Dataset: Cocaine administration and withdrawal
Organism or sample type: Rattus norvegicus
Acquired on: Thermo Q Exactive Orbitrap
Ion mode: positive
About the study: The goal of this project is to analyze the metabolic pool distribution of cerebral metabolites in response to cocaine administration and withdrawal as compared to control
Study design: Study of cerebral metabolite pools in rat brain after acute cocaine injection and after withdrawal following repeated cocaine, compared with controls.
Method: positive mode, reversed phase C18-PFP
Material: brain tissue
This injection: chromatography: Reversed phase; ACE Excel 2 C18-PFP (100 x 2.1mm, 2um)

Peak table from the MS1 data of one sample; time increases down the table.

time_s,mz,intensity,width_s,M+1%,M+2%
175,694.7,5.6e4,3,-,-
175,696.9,5.0e4,3,-,-
175,834.4,4.9e4,3,-,-
175,684.5,4.6e4,2,-,-
175,830.9,4.3e4,4,-,-
175,888.8,4.2e4,4,-,-
175,507.3,3.8e4,2,-,-
175,644.4,3.8e4,4,-,-
175,807.9,3.7e4,3,-,-
175,603.3,3.3e4,3,-,-
175,550.2,3.2e4,3,-,-
175,530.1,3.0e4,3,-,-
176,375.2,1.1e5,2,32,-
176,617.1,1.1e5,2,-,-
176,822.4,8.5e4,2,81,-
176,657.8,5.0e4,4,-,-
176,914.9,4.5e4,3,-,-
176,707.5,3.7e4,2,-,-
176,858.8,3.5e4,5,-,-
176,493.8,3.4e4,4,-,-
176,776.3,3.3e4,6,-,-
176,984.6,3.2e4,1,-,-
176,756.4,1.1e5,3,-,-
176,727.3,7.9e4,4,38,-
176,900.6,7.9e4,6,-,-
176,748.3,7.1e4,3,-,-
176,718.0,6.0e4,2,-,-
176,892.1,5.7e4,3,-,-
176,453.9,5.6e4,3,-,-
176,878.9,5.3e4,4,-,-
176,838.1,5.0e4,4,-,-
176,835.2,4.6e4,5,-,-
176,716.5,4.2e4,8,-,-
176,712.8,4.1e4,6,-,-
176,959.4,3.9e4,4,-,-
176,887.0,3.8e4,5,-,-
176,809.4,3.7e4,4,-,-
176,561.5,3.7e4,4,-,-
176,884.3,3.4e4,1,-,-
176,952.3,3.1e4,2,-,-
